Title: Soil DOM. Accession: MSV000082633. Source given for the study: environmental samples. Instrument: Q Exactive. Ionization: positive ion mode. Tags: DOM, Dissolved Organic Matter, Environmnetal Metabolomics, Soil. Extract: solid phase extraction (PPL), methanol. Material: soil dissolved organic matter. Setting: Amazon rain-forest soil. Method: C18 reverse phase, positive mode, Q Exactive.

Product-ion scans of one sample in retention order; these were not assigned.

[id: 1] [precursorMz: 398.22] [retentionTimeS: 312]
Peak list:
229.1214 0.222
243.1016 0.181
257.1164 0.290
261.1107 0.216
271.1315 0.320
273.1472 0.189
275.1265 0.268
285.1107 0.307
285.1469 0.159
289.1056 0.194
289.1419 0.346
299.1264 0.285
299.1624 0.194
303.1212 0.347
317.1000 0.151
317.1369 0.614
317.1731 0.199
321.1315 0.212
327.1577 0.213
331.1161 0.164
335.1474 0.567
345.1318 0.545
345.1685 0.390
349.1276 0.189
363.1047 0.192
363.1422 1.000
363.1804 0.343
381.1533 0.647
//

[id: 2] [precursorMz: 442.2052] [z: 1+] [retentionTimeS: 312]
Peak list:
215.1059 0.332
241.1222 0.338
257.1163 0.349
269.1162 0.410
273.1105 0.328
283.1315 0.480
287.1261 0.326
301.1057 0.377
301.1415 0.480
315.1205 0.569
315.1574 0.382
319.1158 0.408
329.1001 0.374
329.1372 0.544
343.1151 0.378
343.1533 0.562
347.1104 0.423
347.1471 0.388
361.1275 0.597
361.1648 0.742
371.1474 0.617
379.1370 0.655
389.1121 0.451
389.1592 0.913
407.1300 0.848
407.1740 1.000
425.1343 0.696
425.1837 0.344
//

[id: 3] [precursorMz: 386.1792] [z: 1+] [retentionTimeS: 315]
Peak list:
151.0748 0.134
203.1060 0.151
217.1213 0.182
227.1068 0.139
231.1014 0.164
245.1164 0.319
249.1111 0.136
259.1314 0.204
263.1262 0.234
273.1108 0.272
277.1414 0.178
287.1260 0.261
287.1624 0.134
291.1207 0.363
305.1365 0.462
305.1727 0.142
309.1311 0.162
315.1210 0.162
315.1570 0.148
319.1162 0.224
323.1470 0.412
333.1313 0.485
333.1680 0.254
337.1263 0.199
351.1048 0.203
351.1422 1.000
351.1790 0.237
369.1526 0.440
//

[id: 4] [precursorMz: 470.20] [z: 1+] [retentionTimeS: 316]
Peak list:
151.0747 0.369
161.0956 0.365
163.0744 0.452
167.0694 0.342
175.0753 0.426
215.1059 0.333
241.1212 0.368
269.1160 0.358
283.1320 0.344
297.1097 0.350
315.1208 0.387
329.1374 0.375
343.1147 0.359
343.1531 0.513
347.1479 0.390
357.1317 0.479
371.1477 0.627
375.1423 0.523
389.1193 0.422
389.1590 0.967
399.1415 0.363
399.1803 0.352
403.1376 0.406
407.1732 0.566
417.1490 1.000
417.1920 0.444
435.1643 0.986
453.1749 0.403
//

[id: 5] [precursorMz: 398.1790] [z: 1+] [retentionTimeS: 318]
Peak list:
215.1061 0.169
229.1218 0.196
243.1012 0.153
243.1367 0.197
257.1162 0.307
261.1106 0.155
271.1314 0.271
273.1472 0.152
275.1267 0.298
285.1107 0.241
285.1470 0.146
289.1421 0.222
299.1265 0.279
299.1627 0.177
303.1212 0.281
317.1365 0.511
317.1729 0.241
321.1318 0.235
327.1211 0.167
331.1156 0.170
335.1104 0.140
335.1476 0.449
345.1318 0.557
345.1690 0.396
363.1051 0.146
363.1422 1.000
363.1803 0.397
381.1529 0.647
//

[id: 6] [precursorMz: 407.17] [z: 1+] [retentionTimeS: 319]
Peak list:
105.0695 0.133
121.0644 0.174
123.0800 0.146
125.0590 0.130
175.0752 0.140
177.0905 0.140
189.0906 0.134
215.1064 0.130
227.1062 0.130
229.1216 0.148
241.1208 0.148
269.1162 0.156
283.1318 0.176
287.1260 0.137
297.1112 0.142
297.1480 0.135
301.1409 0.131
311.1280 0.138
315.1579 0.184
325.1416 0.148
329.1374 0.143
343.1530 0.213
347.1481 0.151
361.1630 0.172
371.1461 0.225
389.1194 0.184
389.1588 0.404
407.1699 1.000
//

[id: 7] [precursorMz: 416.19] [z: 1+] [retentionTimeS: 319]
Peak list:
128.1063 0.470
135.0800 0.257
151.0747 0.278
156.1017 0.483
161.0962 0.245
177.0903 0.241
205.0851 0.291
219.1011 0.311
233.1167 0.262
247.1325 0.320
261.1110 0.293
275.1262 0.337
289.1419 0.244
303.1210 0.406
307.1169 0.294
317.1366 0.389
321.1315 0.426
335.1477 0.632
339.1423 0.253
345.1320 0.359
349.1269 0.341
353.1212 0.250
353.1583 0.452
363.1428 0.734
363.1796 0.277
381.1136 0.271
381.1527 1.000
399.1671 0.383
//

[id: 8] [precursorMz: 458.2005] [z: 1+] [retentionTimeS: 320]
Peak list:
109.0646 0.503
123.0802 0.367
125.0593 0.361
135.0801 0.422
151.0749 0.354
161.0952 0.308
163.0747 0.325
165.0905 0.347
179.0696 0.345
191.1054 0.336
285.1103 0.436
303.1205 0.382
317.1368 0.523
327.1209 0.390
331.1528 0.340
345.1327 0.524
349.1265 0.391
359.1481 0.480
363.1412 0.452
377.1193 0.303
377.1587 0.674
387.1412 0.362
395.1294 0.328
395.1692 0.396
405.1498 0.900
405.1922 0.347
423.1195 0.431
423.1657 1.000
//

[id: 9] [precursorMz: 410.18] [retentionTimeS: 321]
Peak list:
189.0902 0.164
227.1062 0.192
241.1214 0.239
259.1319 0.170
269.1162 0.220
283.1320 0.192
287.1263 0.240
297.1104 0.179
301.1418 0.252
311.1257 0.217
311.1624 0.160
315.1211 0.213
329.1366 0.510
329.1737 0.242
333.1315 0.248
339.1210 0.142
339.1582 0.170
347.1105 0.153
347.1479 0.462
357.1307 0.389
357.1688 0.333
361.1280 0.151
375.1037 0.155
375.1422 1.000
375.1806 0.373
393.1515 0.688
393.1920 0.231
410.1811 0.275
//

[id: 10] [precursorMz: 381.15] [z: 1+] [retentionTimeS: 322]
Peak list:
109.0644 0.342
135.0799 0.430
161.0960 0.365
163.0747 0.312
173.0953 0.323
189.0897 0.325
211.1108 0.303
215.1060 0.312
225.1263 0.452
229.1212 0.339
243.1014 0.424
243.1368 0.344
257.1162 0.422
271.1311 0.310
275.1264 0.418
285.1107 0.405
285.1468 0.354
289.1422 0.358
303.1217 0.406
317.1372 0.568
317.1731 0.344
321.1311 0.302
335.1471 0.408
345.1321 0.374
345.1689 0.329
363.1412 0.754
363.1834 0.360
381.1511 1.000
//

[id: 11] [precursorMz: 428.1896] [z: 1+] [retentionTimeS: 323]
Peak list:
109.0642 0.221
135.0798 0.196
151.0747 0.180
161.0956 0.177
215.1058 0.180
227.1064 0.189
243.1371 0.177
269.1155 0.205
273.1107 0.220
287.1265 0.288
301.1413 0.220
305.1363 0.218
315.1210 0.288
319.1523 0.285
329.1371 0.311
333.1318 0.371
347.1106 0.191
347.1475 0.610
351.1429 0.190
357.1314 0.253
361.1273 0.307
365.1588 0.433
375.1420 0.613
375.1801 0.358
393.1129 0.265
393.1531 1.000
393.1918 0.194
411.1661 0.389
//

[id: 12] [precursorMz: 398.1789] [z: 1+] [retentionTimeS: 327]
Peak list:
215.1066 0.147
229.1212 0.231
243.0989 0.141
243.1368 0.176
257.1166 0.255
259.1315 0.138
271.1314 0.206
275.1266 0.256
285.1105 0.195
289.1420 0.239
299.1262 0.274
299.1625 0.224
303.1211 0.311
303.1578 0.160
317.1369 0.530
317.1734 0.306
321.1317 0.161
327.1208 0.143
327.1573 0.208
331.1166 0.173
335.1475 0.506
345.1317 0.461
345.1691 0.331
349.1269 0.194
363.1420 1.000
363.1803 0.402
381.1517 0.541
398.1807 0.179
//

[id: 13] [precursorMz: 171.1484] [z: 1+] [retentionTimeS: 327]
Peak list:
83.0853 0.118
89.0706 0.722
171.1484 1.000
//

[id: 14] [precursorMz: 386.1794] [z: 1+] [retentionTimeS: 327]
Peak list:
203.1052 0.148
217.1214 0.116
227.1061 0.127
231.1009 0.172
231.1367 0.117
245.1160 0.251
249.1116 0.140
259.1312 0.169
263.1266 0.218
273.1108 0.249
277.1423 0.241
287.1264 0.337
287.1618 0.121
291.1213 0.380
305.1366 0.630
305.1730 0.161
309.1313 0.149
315.1211 0.134
315.1574 0.144
319.1162 0.213
323.1474 0.369
333.1314 0.399
333.1686 0.305
337.1259 0.170
351.1056 0.133
351.1422 1.000
351.1796 0.226
369.1530 0.396
//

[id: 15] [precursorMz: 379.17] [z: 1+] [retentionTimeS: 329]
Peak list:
107.0852 0.223
135.0799 0.239
151.0747 0.218
161.0953 0.213
177.0901 0.275
199.1109 0.247
213.1262 0.270
217.1211 0.214
227.1069 0.309
241.1212 0.383
245.1164 0.219
255.1004 0.250
255.1369 0.325
273.1107 0.229
273.1475 0.238
283.1306 0.264
287.1263 0.302
301.1056 0.344
301.1419 0.422
315.1200 0.234
315.1579 0.435
319.1160 0.216
319.1526 0.237
333.1682 0.321
343.1529 0.445
361.1260 0.366
361.1636 0.710
379.1742 1.000
//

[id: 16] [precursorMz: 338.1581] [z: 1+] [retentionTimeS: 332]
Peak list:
154.0493 0.252
168.0648 0.119
175.1112 0.041
192.0642 0.056
214.0857 0.058
226.1219 0.186
228.1009 0.096
232.0952 0.100
243.1248 0.115
246.1122 0.035
248.0894 0.062
253.1086 0.065
256.0961 0.046
257.1173 0.037
257.1528 0.046
271.1192 0.051
274.1425 1.000
275.1265 0.065
284.1262 0.072
285.1473 0.038
292.1528 0.129
302.1372 0.508
303.1212 0.092
303.1578 0.083
320.1480 0.688
321.1321 0.112
321.1689 0.085
338.1587 0.929
//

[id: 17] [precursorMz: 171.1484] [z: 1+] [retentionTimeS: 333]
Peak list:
83.0853 0.102
88.9524 0.018
89.0706 0.673
171.1485 1.000
//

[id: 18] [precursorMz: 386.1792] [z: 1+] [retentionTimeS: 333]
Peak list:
161.0948 0.166
203.1055 0.141
217.1213 0.181
227.1058 0.150
229.1212 0.172
231.1002 0.227
245.1164 0.268
249.1112 0.162
259.1320 0.206
263.1263 0.282
273.1113 0.191
277.1420 0.208
287.1260 0.252
287.1623 0.139
291.1212 0.321
305.1367 0.545
305.1725 0.176
309.1312 0.152
315.1206 0.142
315.1566 0.139
319.1158 0.277
323.1469 0.467
333.1311 0.497
333.1683 0.318
337.1268 0.227
351.1422 1.000
351.1793 0.368
369.1525 0.444
//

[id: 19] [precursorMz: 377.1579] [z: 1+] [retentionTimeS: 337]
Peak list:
123.0798 0.128
135.0796 0.127
145.1005 0.126
161.0952 0.126
185.0957 0.119
189.0898 0.139
199.1109 0.148
211.1106 0.121
215.1053 0.166
225.1271 0.153
239.1056 0.119
243.1367 0.140
253.1216 0.157
257.1152 0.137
267.1358 0.145
271.1316 0.195
281.1165 0.133
285.1476 0.153
295.1307 0.144
299.1259 0.211
313.1415 0.286
317.1363 0.197
331.1520 0.302
341.1361 0.209
359.1096 0.136
359.1469 0.445
359.1846 0.212
377.1563 1.000
//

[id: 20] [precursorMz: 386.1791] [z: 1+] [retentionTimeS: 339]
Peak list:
165.0903 0.136
203.1060 0.221
217.1212 0.151
227.1072 0.143
231.1006 0.177
231.1373 0.139
245.1168 0.301
249.1105 0.184
259.1320 0.198
263.1264 0.250
273.1106 0.268
277.1070 0.179
277.1400 0.166
287.1269 0.186
291.1216 0.302
291.1578 0.144
305.1366 0.474
305.1734 0.155
309.1313 0.213
315.1580 0.148
319.1165 0.269
323.1474 0.531
333.1313 0.478
333.1683 0.299
337.1267 0.266
351.1422 1.000
351.1794 0.335
369.1527 0.491
//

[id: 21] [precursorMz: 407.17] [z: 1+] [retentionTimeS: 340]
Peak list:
99.0437 0.139
109.0647 0.205
135.0797 0.177
139.0748 0.171
149.0953 0.148
151.0747 0.144
173.0953 0.143
175.0749 0.138
199.1106 0.154
241.1220 0.164
255.1369 0.164
269.1159 0.181
269.1518 0.145
283.1309 0.172
301.1418 0.176
311.1257 0.152
325.1423 0.163
329.1353 0.195
343.1527 0.259
343.1898 0.141
347.1487 0.158
361.1635 0.224
371.1442 0.216
371.1846 0.146
375.1422 0.140
389.1571 0.300
389.1967 0.179
407.1673 1.000
//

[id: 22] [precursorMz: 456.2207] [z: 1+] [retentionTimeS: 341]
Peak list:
119.0849 0.308
123.0799 0.340
149.0954 0.312
151.0747 0.331
163.0751 0.349
177.0904 0.368
215.1061 0.339
231.1007 0.318
255.1366 0.340
269.1164 0.382
287.1256 0.309
315.1216 0.386
325.1417 0.355
329.1733 0.307
343.1155 0.398
343.1528 0.335
357.1687 0.462
361.1264 0.524
371.1472 0.303
375.1372 0.587
375.1838 0.582
385.1621 0.442
393.1500 0.585
403.1347 0.424
403.1783 0.830
421.1460 1.000
421.1948 0.924
439.1511 0.511
//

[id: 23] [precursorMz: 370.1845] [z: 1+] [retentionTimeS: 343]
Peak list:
173.0950 0.178
187.1115 0.193
203.1060 0.159
215.1066 0.200
229.1211 0.318
231.1371 0.156
233.1160 0.194
243.1369 0.261
247.1316 0.267
257.1158 0.297
261.1102 0.164
261.1482 0.197
271.1314 0.273
275.0904 0.174
275.1263 0.361
289.1418 0.574
293.1367 0.285
303.1208 0.182
307.1161 0.170
307.1520 0.537
317.1367 0.533
317.1737 0.177
321.1323 0.236
335.1102 0.320
335.1471 1.000
335.1841 0.268
353.1201 0.220
353.1581 0.723
//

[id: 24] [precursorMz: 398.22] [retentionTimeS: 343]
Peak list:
173.0954 0.177
215.1060 0.214
229.1215 0.234
243.1006 0.181
243.1369 0.226
257.1162 0.275
261.1112 0.210
271.1316 0.269
275.1264 0.338
285.1105 0.183
285.1475 0.216
289.1419 0.291
299.1260 0.249
299.1627 0.261
303.1211 0.370
303.1577 0.224
317.1371 0.526
317.1730 0.302
321.1315 0.197
331.1168 0.195
335.1469 0.601
345.1317 0.526
345.1685 0.408
349.1259 0.164
363.1417 1.000
363.1798 0.566
381.1526 0.899
381.1911 0.184
//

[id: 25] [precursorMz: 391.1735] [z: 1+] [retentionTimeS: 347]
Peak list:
123.0800 0.138
149.0227 0.576
185.0952 0.135
213.0903 0.124
215.1060 0.122
239.1423 0.120
243.1007 0.120
243.1362 0.126
253.1212 0.145
259.1313 0.119
267.1371 0.184
271.1308 0.132
281.1525 0.126
285.1113 0.115
285.1470 0.197
295.1306 0.167
299.1262 0.121
309.1466 0.150
313.1416 0.232
327.1577 0.182
331.1526 0.211
345.1686 0.184
355.1526 0.269
355.1905 0.135
373.1262 0.209
373.1635 0.379
373.2010 0.133
391.1733 1.000
//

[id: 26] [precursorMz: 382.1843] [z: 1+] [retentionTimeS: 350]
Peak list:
109.0646 0.120
157.1006 0.129
173.0957 0.114
199.1110 0.130
201.0904 0.118
227.1059 0.115
241.1208 0.156
255.1371 0.188
259.0954 0.113
259.1311 0.205
269.1158 0.142
273.1469 0.230
283.1316 0.184
287.1263 0.235
301.1418 0.397
301.1783 0.171
305.1365 0.169
311.1256 0.140
311.1628 0.126
319.1151 0.133
319.1526 0.449
329.1364 0.376
329.1737 0.280
347.1107 0.192
347.1476 1.000
347.1850 0.352
365.1200 0.125
365.1581 0.630
//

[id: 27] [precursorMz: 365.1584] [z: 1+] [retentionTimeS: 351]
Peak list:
109.0644 0.229
119.0851 0.205
135.0797 0.212
149.0956 0.233
161.0956 0.241
171.1161 0.206
199.1111 0.223
213.0906 0.210
213.1257 0.325
215.1060 0.204
217.1216 0.208
227.1063 0.247
241.1219 0.409
245.1158 0.265
255.1379 0.283
259.1313 0.356
269.1163 0.219
273.1469 0.275
287.1259 0.332
301.1418 0.467
301.1773 0.208
305.1360 0.225
319.1523 0.318
329.1366 0.356
329.1736 0.218
347.1473 0.591
347.1842 0.336
365.1572 1.000
//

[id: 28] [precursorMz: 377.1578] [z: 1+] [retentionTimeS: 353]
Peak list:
135.0798 0.127
145.1004 0.121
157.1009 0.126
173.0955 0.151
177.0904 0.162
189.0901 0.119
201.0900 0.152
211.1103 0.127
225.1267 0.152
227.1062 0.122
229.1208 0.135
243.1362 0.149
253.1208 0.133
257.1154 0.129
267.1371 0.118
271.1314 0.208
285.1469 0.200
299.1266 0.230
299.1620 0.134
313.1416 0.208
313.1778 0.126
317.1366 0.134
331.1526 0.171
341.1386 0.204
341.1716 0.190
359.1470 0.363
359.1852 0.227
377.1567 1.000
//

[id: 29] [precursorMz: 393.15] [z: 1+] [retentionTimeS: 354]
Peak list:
133.1007 0.194
135.0797 0.252
161.0952 0.310
173.0955 0.192
199.1107 0.237
217.1219 0.197
227.1062 0.234
241.1209 0.189
255.1364 0.241
269.1162 0.212
269.1522 0.212
287.1261 0.252
297.1474 0.287
301.1418 0.209
311.1621 0.249
315.1209 0.302
315.1575 0.214
329.1366 0.245
329.1739 0.348
333.1959 0.218
347.1469 0.259
347.1848 0.322
357.1317 0.215
357.1691 0.253
361.1915 0.306
375.1385 0.424
375.1822 0.460
393.1509 1.000
//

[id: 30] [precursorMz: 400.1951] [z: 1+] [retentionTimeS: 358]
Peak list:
165.0912 0.139
203.1059 0.175
217.1212 0.159
231.1007 0.133
231.1374 0.175
241.1214 0.159
245.1161 0.208
259.1316 0.252
273.1113 0.145
273.1444 0.148
277.1424 0.208
287.1261 0.296
291.1578 0.198
301.1418 0.257
305.1362 0.347
319.1525 0.563
323.1468 0.204
329.1736 0.151
333.1315 0.238
337.1261 0.136
337.1627 0.367
347.1474 0.420
347.1843 0.266
351.1430 0.258
365.1199 0.222
365.1581 1.000
365.1953 0.165
383.1715 0.325
//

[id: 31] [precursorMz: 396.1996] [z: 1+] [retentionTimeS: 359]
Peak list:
213.1267 0.165
227.1057 0.172
227.1422 0.165
241.1213 0.240
255.0998 0.196
255.1366 0.269
269.1523 0.250
273.1150 0.187
273.1464 0.220
283.1316 0.314
287.1260 0.187
287.1630 0.244
297.1464 0.270
301.1062 0.156
301.1414 0.405
315.1209 0.200
315.1573 0.477
319.1534 0.203
325.1419 0.159
333.1318 0.361
333.1685 0.417
343.1158 0.175
343.1529 0.469
343.1897 0.172
361.1255 0.435
361.1633 1.000
379.1361 0.367
379.1746 0.676
//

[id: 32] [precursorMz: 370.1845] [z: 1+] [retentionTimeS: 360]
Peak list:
187.1110 0.151
215.1065 0.196
229.1212 0.285
233.1160 0.155
243.1370 0.155
245.1524 0.146
247.1319 0.239
257.1167 0.247
261.1111 0.152
261.1476 0.276
271.1317 0.222
271.1680 0.148
273.1479 0.131
275.0910 0.136
275.1267 0.326
289.1419 0.435
293.1364 0.271
303.1208 0.211
307.1153 0.148
307.1524 0.559
317.1367 0.429
317.1733 0.328
321.1312 0.219
335.1105 0.154
335.1474 1.000
335.1836 0.269
353.1209 0.208
353.1581 0.586
//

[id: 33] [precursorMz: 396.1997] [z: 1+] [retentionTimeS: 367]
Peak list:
123.0799 0.160
213.1265 0.152
227.1056 0.148
255.1378 0.226
259.1315 0.151
269.1163 0.148
269.1522 0.164
273.1473 0.255
283.1320 0.216
287.1262 0.171
287.1626 0.214
297.1469 0.220
301.1055 0.234
301.1415 0.257
315.1208 0.163
315.1575 0.542
319.1161 0.174
319.1530 0.187
325.1412 0.151
333.1314 0.249
333.1689 0.491
343.1160 0.157
343.1527 0.617
343.1897 0.187
361.1255 0.307
361.1634 1.000
379.1356 0.341
379.1742 0.618
//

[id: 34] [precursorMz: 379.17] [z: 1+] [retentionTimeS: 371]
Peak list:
93.0696 0.220
107.0853 0.209
123.0799 0.228
135.0801 0.211
157.1007 0.245
159.1164 0.227
161.0957 0.228
203.1059 0.253
217.1216 0.212
241.1213 0.213
255.1377 0.268
259.1315 0.216
269.1528 0.263
273.1470 0.217
283.1311 0.257
287.1267 0.333
287.1629 0.271
297.1467 0.213
301.1044 0.229
301.1420 0.356
315.1573 0.476
333.1688 0.397
343.1888 0.215
344.1564 0.210
361.1263 0.213
361.1628 0.672
361.2015 0.214
379.1729 1.000
//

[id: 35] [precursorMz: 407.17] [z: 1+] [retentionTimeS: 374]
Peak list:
95.0850 0.141
117.0539 0.366
121.1009 0.186
135.0799 0.153
149.0957 0.164
151.0744 0.138
165.0902 0.168
173.0952 0.166
175.1112 0.181
177.0905 0.148
187.1110 0.153
213.1266 0.145
215.1058 0.151
241.1214 0.199
255.1370 0.174
269.1153 0.142
283.1314 0.258
311.1621 0.185
325.1778 0.160
329.1366 0.243
343.1514 0.157
357.1319 0.143
361.1635 0.224
371.1838 0.232
375.1413 0.144
389.1532 0.290
389.1950 0.185
407.1658 1.000
//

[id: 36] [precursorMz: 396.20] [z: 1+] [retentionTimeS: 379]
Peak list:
165.0904 0.157
173.0952 0.162
227.1419 0.138
241.1218 0.170
255.1367 0.207
259.1317 0.181
269.1522 0.172
273.1108 0.142
273.1469 0.219
283.1317 0.220
287.1260 0.176
287.1627 0.193
297.1469 0.186
301.1418 0.329
315.1202 0.200
315.1573 0.452
319.1521 0.211
329.1381 0.144
333.1312 0.258
333.1686 0.501
343.1523 0.351
343.1905 0.141
347.1485 0.155
361.1255 0.286
361.1630 1.000
379.1348 0.239
379.1739 0.641
396.2007 0.162
//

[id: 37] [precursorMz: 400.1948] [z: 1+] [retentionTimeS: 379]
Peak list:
109.0644 0.216
123.0799 0.176
165.0902 0.173
187.1110 0.177
203.1062 0.185
209.0802 0.187
217.1216 0.176
231.1378 0.213
245.1162 0.179
259.1317 0.288
273.1472 0.195
277.1422 0.197
287.1260 0.321
291.1212 0.175
291.1577 0.283
301.1413 0.221
301.2146 0.180
305.1371 0.482
319.1527 0.571
323.1467 0.259
333.1320 0.326
337.1634 0.413
347.1474 0.487
347.1842 0.333
351.1430 0.304
365.1578 1.000
365.1960 0.279
383.1685 0.329
//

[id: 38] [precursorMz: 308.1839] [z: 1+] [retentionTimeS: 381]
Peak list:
101.0593 0.147
109.1008 0.110
123.0310 0.034
123.1162 0.034
136.0386 0.042
137.1321 0.086
142.0495 0.051
154.0493 0.647
168.0649 0.236
182.0803 0.186
203.0925 0.031
208.0961 0.035
216.1016 0.076
230.1167 0.125
234.1113 0.051
244.1317 0.106
248.1285 0.031
258.1479 0.029
259.1554 0.088
273.1460 0.026
290.1459 0.036
290.1735 0.932
291.1213 0.031
308.1839 1.000
//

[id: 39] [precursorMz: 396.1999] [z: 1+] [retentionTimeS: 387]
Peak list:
173.0958 0.134
187.1108 0.139
217.1223 0.144
241.1222 0.187
255.1366 0.223
259.1317 0.146
269.1522 0.195
273.1102 0.136
273.1474 0.182
283.1319 0.182
287.1265 0.164
287.1628 0.186
297.1464 0.222
301.1061 0.134
301.1420 0.258
315.1216 0.137
315.1571 0.480
319.1525 0.231
333.1309 0.179
333.1679 0.467
343.1521 0.467
343.1902 0.144
347.1476 0.175
361.1254 0.305
361.1630 1.000
361.2007 0.221
379.1347 0.222
379.1736 0.707
//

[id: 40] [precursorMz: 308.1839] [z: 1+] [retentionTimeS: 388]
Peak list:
95.0853 0.014
109.1008 0.041
123.0309 0.043
123.1163 0.022
136.0389 0.035
137.1320 0.099
142.0493 0.044
149.1320 0.016
154.0493 0.719
168.0649 0.162
182.0805 0.109
196.0960 0.029
202.0848 0.019
203.0928 0.015
216.1010 0.064
217.1083 0.016
230.1167 0.059
234.1118 0.030
244.1321 0.076
259.1557 0.047
290.1736 0.453
308.1840 1.000
//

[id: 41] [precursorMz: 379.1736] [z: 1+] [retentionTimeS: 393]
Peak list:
107.0849 0.284
119.0850 0.281
135.0799 0.290
145.1003 0.236
149.0953 0.249
157.1006 0.255
161.0954 0.276
177.0906 0.346
189.0902 0.236
213.0897 0.252
213.1262 0.304
241.1212 0.266
255.1378 0.339
257.1885 0.273
273.1470 0.253
283.1310 0.358
301.1417 0.406
301.1784 0.233
315.1570 0.441
319.1526 0.268
325.1775 0.289
333.1692 0.284
343.1518 0.319
343.1850 0.337
347.1462 0.284
361.1613 0.627
361.2040 0.350
379.1701 1.000
//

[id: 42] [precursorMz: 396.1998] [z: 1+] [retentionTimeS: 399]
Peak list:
157.1007 0.053
227.1427 0.089
241.1212 0.083
255.1372 0.128
269.1526 0.094
271.1674 0.054
273.1474 0.107
283.1317 0.089
287.1264 0.070
287.1628 0.119
297.1469 0.110
297.1834 0.069
301.1064 0.052
301.1417 0.125
301.1785 0.051
315.1574 0.188
315.1942 0.056
319.1528 0.064
329.1370 0.054
333.1684 0.215
343.1524 0.141
343.1904 0.084
347.1485 0.065
361.1261 0.080
361.1633 0.798
361.2010 0.099
379.1372 0.073
379.1741 1.000
//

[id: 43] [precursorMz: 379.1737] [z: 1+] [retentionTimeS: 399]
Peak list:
107.0852 0.265
119.0850 0.222
123.0800 0.288
133.1007 0.208
135.0797 0.237
149.0956 0.207
153.0542 0.393
161.0958 0.204
173.0954 0.201
227.1420 0.227
241.1215 0.249
245.1164 0.213
255.1366 0.281
257.1519 0.193
259.1312 0.196
273.1120 0.199
273.1469 0.280
297.1826 0.251
301.1055 0.216
301.1419 0.341
315.1573 0.338
315.1935 0.206
317.1360 0.245
319.1525 0.222
333.1676 0.325
343.1887 0.196
361.1632 0.951
379.1737 1.000
//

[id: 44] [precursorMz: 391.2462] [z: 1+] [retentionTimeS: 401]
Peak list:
81.0697 0.471
95.0851 0.570
97.0644 0.416
99.0800 0.583
107.0851 0.664
109.0643 0.603
115.0749 0.534
119.0850 0.795
121.1006 0.608
123.1162 1.000
125.0955 0.561
133.1006 0.429
135.0798 0.386
145.1006 0.391
149.0955 0.446
155.0698 0.502
157.1006 0.456
161.0955 0.431
163.0748 0.645
201.1263 0.541
217.1216 0.654
229.1214 0.491
241.1575 0.602
247.1314 0.392
259.1680 0.864
285.1833 0.482
287.1626 0.405
355.2255 0.651
//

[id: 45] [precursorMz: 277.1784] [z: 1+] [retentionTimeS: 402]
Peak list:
99.0801 1.000
107.0853 0.266
109.0645 0.476
119.0851 0.414
121.1007 0.564
123.1162 0.382
133.1007 0.400
139.1113 0.186
145.1006 0.391
149.0956 0.193
155.0697 0.400
157.1006 0.238
159.1162 0.218
161.0955 0.494
171.1163 0.249
173.1317 0.488
185.1311 0.199
189.1268 0.343
199.1108 0.245
199.1474 0.212
201.1266 0.979
213.1629 0.188
217.1217 0.412
219.1372 0.817
231.1730 0.221
241.1577 0.546
259.1681 0.705
277.1783 0.380
//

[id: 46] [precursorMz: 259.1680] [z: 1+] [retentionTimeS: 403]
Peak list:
95.0852 0.057
99.0798 0.064
107.0853 0.072
119.0851 0.370
121.1007 0.205
123.0799 0.060
133.1008 0.059
145.1005 0.119
149.0955 0.107
157.1006 0.215
159.1162 0.154
171.1162 0.215
175.1110 0.059
185.0950 0.096
185.1319 0.210
187.1111 0.353
199.1109 0.103
199.1473 0.146
201.1261 0.063
203.1426 0.080
203.1783 0.072
213.1623 0.161
217.1219 0.457
217.1565 0.131
223.1479 0.088
231.1731 0.110
241.1578 0.359
259.1681 1.000
//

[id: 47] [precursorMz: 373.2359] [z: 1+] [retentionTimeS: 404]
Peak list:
93.0696 0.348
95.0853 0.301
119.0851 0.331
121.1006 0.351
123.0799 0.399
125.0953 0.386
135.0800 0.408
137.0954 0.351
149.0957 0.355
161.0956 0.371
163.0748 0.384
163.1111 0.355
173.0952 0.422
227.1427 0.402
229.1217 0.423
245.1524 0.348
247.1315 0.356
259.1679 0.749
269.1531 0.447
285.1839 0.390
287.1625 0.925
295.1313 0.366
309.1468 0.439
327.1566 0.510
338.1660 0.330
355.1524 0.519
355.2251 1.000
373.2385 0.657
//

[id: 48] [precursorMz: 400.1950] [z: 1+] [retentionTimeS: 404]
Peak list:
123.0801 0.158
189.0905 0.198
213.1270 0.168
227.1062 0.156
231.1371 0.207
241.1219 0.201
245.1160 0.292
245.1531 0.183
259.1319 0.249
273.1474 0.174
277.1425 0.247
287.1264 0.452
291.1213 0.177
301.1411 0.200
301.1785 0.178
305.1370 0.518
315.1210 0.224
319.1522 0.401
323.1456 0.218
333.1315 0.477
333.1698 0.156
337.1636 0.334
347.1468 0.250
347.1848 0.295
351.1426 0.589
365.1578 1.000
365.1956 0.251
383.1694 0.384
//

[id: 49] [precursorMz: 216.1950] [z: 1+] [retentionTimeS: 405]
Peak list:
79.0540 0.043
81.0696 0.290
83.0853 0.453
85.0645 0.056
85.1008 0.036
86.0597 0.034
93.0694 0.128
95.0851 0.202
97.0644 0.160
97.1007 0.348
100.0752 0.067
107.0850 0.303
109.1007 0.091
111.0799 0.167
114.0908 0.060
115.0748 0.039
121.1006 0.247
123.1162 0.077
125.0955 0.152
129.0904 0.033
135.1161 0.088
139.1110 0.067
139.1474 0.037
163.1474 1.000
181.1578 0.499
198.1842 0.244
199.1684 0.051
216.1948 0.102
//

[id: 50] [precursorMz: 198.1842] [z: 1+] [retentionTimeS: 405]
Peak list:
81.0697 0.256
83.0853 0.680
86.0596 0.124
91.0539 0.759
93.0695 0.147
95.0851 0.249
97.0643 0.213
97.1008 0.415
100.0753 0.224
107.0852 0.230
109.1009 0.142
111.0798 0.239
114.0909 0.223
121.1005 0.186
123.1050 0.029
123.1160 0.047
125.0955 0.135
128.1065 0.071
135.1159 0.062
142.1225 0.048
163.1475 0.920
181.1580 0.565
198.1842 1.000
//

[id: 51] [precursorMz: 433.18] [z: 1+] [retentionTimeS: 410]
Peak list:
95.0488 0.089
95.0854 0.147
97.0643 0.099
107.0852 0.088
109.0641 0.192
119.0850 0.170
123.0801 0.100
135.0796 0.242
137.0956 0.090
145.1010 0.176
147.0799 0.087
149.0953 0.184
161.0956 0.197
169.1005 0.091
173.0951 0.091
187.1108 0.185
189.0903 0.173
191.1057 0.101
203.1054 0.102
213.1255 0.087
225.1270 0.100
241.1208 0.091
295.1315 0.086
327.1574 0.091
337.1779 0.090
369.2043 0.169
415.2095 0.284
433.1840 1.000
//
